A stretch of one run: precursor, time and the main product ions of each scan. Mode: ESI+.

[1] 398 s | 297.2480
tall | 279.231 257.145 233.229 121.068
medium | 263.235 261.213 257.196 222.119 195.174 135.113 133.104 123.119 95.089 93.070

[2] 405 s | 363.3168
tall | 195.122
medium | 213.222 177.113 133.085 107.075 99.117 89.060
short | 301.276 196.125 151.095 134.088 127.149 117.094 85.101

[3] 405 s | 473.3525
tall | 471.237
medium | 473.347
short | 471.316 439.300 391.277 265.167 221.140 199.127 195.064 177.118 155.096 133.086 89.059 85.104

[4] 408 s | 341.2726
tall | 341.269
short | 339.285 339.239 328.755 265.153 205.186 201.149 201.070 196.042 174.068 151.163 133.095 105.030 98.981

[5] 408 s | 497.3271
tall | 495.353 415.327 414.328 413.327
medium | 495.284 481.336 437.214 406.236 399.203 385.313 342.168 207.100 175.075 133.097

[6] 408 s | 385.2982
tall | 385.294
short | 364.214 363.178 354.739 339.354 338.340 325.325 274.120 271.150 268.127 227.070 167.182 145.112 129.063

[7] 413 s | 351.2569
tall | 351.252
short | 349.289 348.751 329.199 328.686 285.263 261.218 253.115 232.163 230.157 211.138 137.132 119.108 113.064

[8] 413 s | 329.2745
tall | 311.256 237.224 219.212 135.117
medium | 329.271 282.276 256.242 238.228 149.132 123.119 121.104 109.103 107.089 93.072

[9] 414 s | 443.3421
tall | 443.337
short | 409.269 406.914 397.211 333.105 328.160 315.092 271.219 260.042 213.115 191.105 179.071 171.124 161.132

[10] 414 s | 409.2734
tall | 409.267
short | 407.215 390.220 370.201 367.185 231.170 176.940 171.148 163.029 142.938 123.116 113.133 111.123 80.949

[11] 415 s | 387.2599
tall | 372.783 350.334 345.219 344.846 333.215 324.324 273.106 245.139 191.058 186.115 181.134 143.079 111.087 111.039

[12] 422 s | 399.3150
tall | 399.310
short | 381.284 371.216 363.234 327.230 257.164 246.065 177.111 176.146 151.119 121.062 97.101 93.070 85.067

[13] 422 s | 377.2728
tall | 361.238 357.202 356.687 354.221 349.168 334.681 310.216 295.196 275.155 240.182 199.021 195.126 119.092 89.059

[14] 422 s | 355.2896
tall | 313.301 263.235
medium | 353.166 314.242 281.263 246.229 242.299 219.218 139.089 113.078 112.867 107.065 100.073 77.007

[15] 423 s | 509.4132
tall | 509.406 133.087
medium | 327.205 315.289 271.260 265.160 221.136 177.113 113.134 111.117 89.061
short | 421.357 183.215 175.099

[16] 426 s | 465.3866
tall | 465.381 463.305 383.317 283.175 177.112 133.085 113.133 89.060
medium | 463.340 436.269 399.304 311.226 240.182 227.237

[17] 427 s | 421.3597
tall | 339.289 239.151 133.087 89.060
medium | 419.273 419.255 341.282 340.295 271.268 177.112 151.100
short | 199.130 179.136 134.088

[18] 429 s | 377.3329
tall | 195.124
medium | 133.087 113.133 89.062
short | 375.326 343.712 249.194 197.124 177.114 159.000 151.104 116.097 116.075 97.101

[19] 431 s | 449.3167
tall | 449.312 447.264 416.268 351.198 232.135 188.106 133.086 89.062
medium | 331.256 221.144 195.105 166.095 151.111 97.097

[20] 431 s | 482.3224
tall | 479.340 479.307 467.344 297.241 199.125
medium | 480.659 463.360 446.765 446.728 416.768 177.111 133.088 108.081 95.090

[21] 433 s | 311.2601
tall | 311.258 296.281 294.282 293.182 281.183 239.152 234.159 163.115 135.083 129.093 121.099 109.099 107.088 97.103

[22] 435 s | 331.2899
tall | 313.274 239.238
medium | 331.293 314.277 289.154 240.238 221.226 167.141 114.136 109.107 99.115 95.086 81.073 75.046

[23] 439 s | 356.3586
tall | 338.343
medium | 339.348
short | 354.321 321.319 303.322 267.273 265.256 254.245 149.133 128.105 123.116 111.116 107.084 95.087

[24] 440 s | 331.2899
tall | 313.274 239.238
medium | 314.278 240.243 97.102 95.088
short | 289.155 239.284 221.233 189.116 151.150 123.119 109.102 91.058

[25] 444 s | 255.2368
tall | 237.223 219.212 213.181 149.142 139.122 135.118 129.090 107.082 97.105
medium | 214.095 185.155 137.137 109.099 95.086

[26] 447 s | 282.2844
tall | 265.250 247.245 191.177 125.096 111.080 107.084 100.075 97.101 97.067
medium | 260.163 209.196 164.151 125.132 122.104

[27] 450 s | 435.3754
tall | 435.372 239.152 133.087
medium | 377.210 283.267 254.138 241.254 240.154 221.143 180.999 151.099 89.061 85.103 85.072

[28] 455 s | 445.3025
tall | 443.271 419.217 295.692 250.802 232.132 199.127 194.912 191.771 190.116 177.111 147.041 133.088
medium | 289.158 139.077

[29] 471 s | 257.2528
tall | 219.224 216.208 167.143 137.131 117.095 109.105 107.085 103.074 101.062 97.102 97.066 95.088 95.051 89.061

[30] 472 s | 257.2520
tall | 257.248
medium | 188.165 187.167 179.000 149.146 129.089 121.105 117.088 115.074 103.074 101.059 99.118 85.100
short | 84.097

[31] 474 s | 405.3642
tall | 195.124 133.088 89.061
medium | 364.290 362.295 361.349 360.321 255.228 250.176 223.016 211.245 177.111 151.098 113.144

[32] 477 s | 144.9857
tall | 144.985 121.968
medium | 131.963 103.955
short | 123.959 122.970 122.124 105.954 104.957

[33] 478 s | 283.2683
tall | 283.269 265.256 247.245
medium | 195.173 163.149 153.127 135.118 129.094 111.119 107.087 97.102 97.065 93.070 85.100

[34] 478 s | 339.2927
tall | 339.289
short | 322.253 321.320 303.320 251.234 247.247 210.191 171.143 113.068 107.090 101.065 98.068 97.070 93.070

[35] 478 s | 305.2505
tall | 305.249
medium | 261.273
short | 295.755 265.115 142.053

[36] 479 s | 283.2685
tall | 283.266 265.254 149.132
medium | 266.260 248.257 247.244 191.181 182.160 177.166 157.124 153.127 135.114 115.076 95.086

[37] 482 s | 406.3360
tall | 360.321
medium | 361.328
short | 388.322 387.765 387.281 378.269 360.379 331.259 321.209 269.196 196.979 189.052 173.132 159.114

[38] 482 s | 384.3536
tall | 338.343
medium | 382.302 339.345
short | 340.349 303.307 226.216 163.148 156.141 135.115 125.098 123.122 111.118 109.100 100.076

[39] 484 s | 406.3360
tall | 360.322
medium | 365.271 242.014
short | 391.332 368.277 362.335 355.207 335.846 333.276 303.227 267.270 203.180 171.095 107.092

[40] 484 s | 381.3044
tall | 338.338
medium | 371.699 321.315 315.229 283.085 243.948 234.263 219.215 201.163 187.114 173.137 135.116 128.113 105.069

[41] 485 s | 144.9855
tall | 144.983 121.968
medium | 131.964 103.957
short | 125.058 123.964 123.852 122.975

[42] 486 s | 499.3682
tall | 499.362
short | 497.358 496.840 496.365 440.324 439.323 423.284 383.283 382.283 381.281 373.217 226.955 155.103 102.066

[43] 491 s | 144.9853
tall | 144.984 121.967
medium | 131.963 103.955
short | 131.922 125.961 123.966 123.140 122.987 122.970 122.045

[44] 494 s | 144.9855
tall | 144.983 121.967
medium | 131.962 103.958
short | 141.039 132.959 124.926 123.994 122.972

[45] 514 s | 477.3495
tall | 477.345 475.314 351.201 232.131 210.115 188.106 166.090 99.120
medium | 474.808 254.144 144.077 97.103 89.060 85.102

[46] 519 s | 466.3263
tall | 464.360 463.352 450.340 400.253 323.866 211.134
medium | 458.311 429.290 411.290 361.356 313.273 243.134 173.111 139.153

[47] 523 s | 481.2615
tall | 413.268
medium | 414.268
short | 479.354 479.319 431.281 416.273 415.274 413.330 407.239 301.139 190.025 171.010 147.119 90.981

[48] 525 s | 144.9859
tall | 144.983 121.967
medium | 131.963 103.956
short | 134.010 133.966 132.959 131.842 123.965 122.970 104.957 97.889 90.035

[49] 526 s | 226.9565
tall | 90.975
medium | 205.174 186.984 185.103 184.983 181.975 158.965 143.959 99.973 91.982

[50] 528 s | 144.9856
tall | 144.984 121.967
medium | 131.963 103.957
short | 133.960 132.978 122.967 121.893 94.089

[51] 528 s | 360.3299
tall | 360.326
short | 358.294 354.896 341.304 332.674 326.046 286.245 267.153 226.953 225.103 210.153 158.961 125.133 90.976

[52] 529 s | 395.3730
tall | 395.368 393.210
medium | 383.713 297.259 226.960 187.156 159.117 147.128 146.106 135.118 125.131 117.068 111.121 110.106

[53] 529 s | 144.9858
tall | 144.984 121.967
medium | 131.963 103.957
short | 135.980 123.142 122.968 118.020 105.957 86.087 79.107

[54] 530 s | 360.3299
tall | 226.953 158.967
medium | 301.287 273.985 262.861 179.226 128.852 90.978
short | 357.812 339.358

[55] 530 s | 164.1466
tall | 164.145
short | 142.017 135.978 135.108 134.112

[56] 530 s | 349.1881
tall | 349.185
short | 347.308 336.172 321.310 304.251 283.153 244.308 170.136 161.129 128.107 95.949

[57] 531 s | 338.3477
tall | 338.343
medium | 321.313 139.113
short | 305.176 211.179 199.170 163.153 153.126 151.134 150.129 149.139 128.108 111.115 97.068

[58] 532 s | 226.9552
tall | 158.967 90.977
medium | 226.954 187.191 184.987 167.064 159.984 143.952 135.885 127.111 126.977 119.101 111.119 109.106

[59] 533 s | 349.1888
tall | 349.185
short | 347.167 321.310 321.181 315.302 305.266 304.279 255.874 219.180 211.011 207.176 197.967 151.151 150.130

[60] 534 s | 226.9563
tall | 158.969 90.977
medium | 184.211 182.898 143.954 140.973 99.969 95.084
short | 91.979

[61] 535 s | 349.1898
tall | 349.186
short | 345.123 333.320 322.323 314.024 303.297 261.118 233.946 179.189 142.129 137.134 122.093 109.103 97.103

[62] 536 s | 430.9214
tall | 226.953 90.978
medium | 429.322 429.278 364.213 306.898 305.892 285.238 270.197 245.195 227.949 199.150 158.965 158.104

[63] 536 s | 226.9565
tall | 90.978
medium | 158.964 149.141
short | 214.153 184.099 176.973 163.953 159.979 145.957 114.092

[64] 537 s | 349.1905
tall | 347.295 347.255 347.166 306.093 305.258 304.261 303.306 303.113 229.077 213.097 109.103 105.069 95.083
medium | 322.319

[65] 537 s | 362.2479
tall | 226.951 90.977
medium | 360.323 307.966 297.162 240.055 227.961 175.829 158.966
short | 357.943 293.881 227.030 226.910 90.993

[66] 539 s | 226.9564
tall | 158.967 90.978
medium | 158.994 123.116
short | 198.048 186.982 166.938 159.972 157.982 143.957 117.985 97.101

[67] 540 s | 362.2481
tall | 362.244
medium | 90.977
short | 360.339 360.187 359.886 358.264 346.212 320.237 317.115 227.951 226.952 188.067 158.964 107.084

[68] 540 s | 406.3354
tall | 360.329
medium | 404.321 386.365 379.852 368.336 361.328 357.282 337.125 229.072 158.964 135.121
short | 362.773 95.084

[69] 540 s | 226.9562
tall | 158.967 90.978
medium | 209.159 208.138 182.887 168.146 167.182 161.971
short | 226.952 159.964 143.959 74.933

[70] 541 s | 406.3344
tall | 406.331
medium | 360.326 252.877
short | 404.360 387.358 376.310 365.361 361.322 269.226 214.171 213.162 165.166 162.133 121.105

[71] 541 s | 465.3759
tall | 463.355
medium | 463.274 426.352 425.389 425.345 418.329 393.359 393.311 365.338 326.902 226.959 207.136 200.954 139.115

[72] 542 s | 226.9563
tall | 158.965 90.977
medium | 159.971
short | 226.953 200.979 186.113 184.986 173.129 169.158 161.970 145.954 97.099 96.093 92.024

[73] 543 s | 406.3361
tall | 361.326 360.326 255.210 192.841
medium | 367.359 215.173 202.160 201.151 189.158 184.883 175.151 173.094 135.002 107.085

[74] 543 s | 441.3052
tall | 439.281 438.518 438.391 423.359 396.942 338.341 295.295 277.209 265.999 249.181 151.148 136.112 109.103 107.081

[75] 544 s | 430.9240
tall | 429.316 226.952 158.964
medium | 429.370 395.383 390.348 362.925 315.304 292.919 290.163 201.157 177.167 173.136 90.979

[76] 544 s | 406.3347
tall | 406.333
short | 404.227 368.192 363.351 361.327 360.327 350.191 333.207 291.222 250.883 206.896 191.179 189.126 136.112

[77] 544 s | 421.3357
tall | 419.312 218.915 216.925 127.149
medium | 378.316 376.316 356.021 315.008 276.169 226.952 186.049 108.037 90.977 85.102

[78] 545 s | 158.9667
tall | 90.978
medium | 158.968 91.974
short | 91.008

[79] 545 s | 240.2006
tall | 240.197
medium | 222.196
short | 199.127 197.127 184.186 181.156 163.149 152.106

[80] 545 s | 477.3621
tall | 475.329
medium | 474.333 209.164 180.098 137.010 75.998
short | 475.277 458.217 453.335 439.418 413.269 337.311 151.072 90.976

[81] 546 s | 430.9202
tall | 226.954
medium | 429.317 159.969 158.966 90.977
short | 428.313 412.356 393.356 365.126 362.951 362.924 294.937 227.956 198.132

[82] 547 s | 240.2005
tall | 240.197
medium | 181.151 129.991 125.098 96.039
short | 236.921 222.193 137.099 111.119

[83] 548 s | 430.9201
tall | 226.953
medium | 226.989 107.082 95.086 90.978
short | 429.324 429.261 373.921 361.227 227.943 185.152 167.121 158.966 147.119

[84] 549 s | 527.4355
tall | 527.429
short | 525.825 524.402 524.355 495.343 486.260 432.297 372.183 270.284 249.150 147.058 145.105 120.987 119.084

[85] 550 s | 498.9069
tall | 226.952
medium | 497.323 496.384 495.839 460.320 444.384 430.916 362.930 360.883 282.289 252.883 184.884 158.965 153.097

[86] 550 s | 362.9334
tall | 226.951 158.965 90.975
medium | 250.245 242.040 241.180 227.965 159.969 150.130
short | 362.936 361.219 360.434 360.407 358.871

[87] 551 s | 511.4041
tall | 511.397
medium | 509.369 509.314 486.336
short | 509.413 494.448 441.306 353.268 333.202 318.790 257.152 197.156 142.934 100.077

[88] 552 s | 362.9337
tall | 226.952
medium | 257.136 158.967
short | 361.201 361.152 345.219 336.836 306.819 223.096 167.036 159.964 146.841 90.978 90.927

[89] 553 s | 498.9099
tall | 226.954
medium | 497.409 430.916 362.920 232.129 150.129
short | 497.371 496.338 441.229 310.317 243.139 169.083 158.964 90.977

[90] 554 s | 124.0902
tall | 124.089
medium | 105.952

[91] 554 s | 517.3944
tall | 233.115
medium | 515.393 234.124
short | 515.358 514.326 477.795 477.316 458.343 235.123 226.950 164.930 150.137 136.117 103.028

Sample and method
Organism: Homo sapiens
MS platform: maXis
Material: phone surface swab
Method: maXis Impact, ESI positive
Extract: ethanol-water (1:1)
Time: 4 months after first collection (Time2)
Data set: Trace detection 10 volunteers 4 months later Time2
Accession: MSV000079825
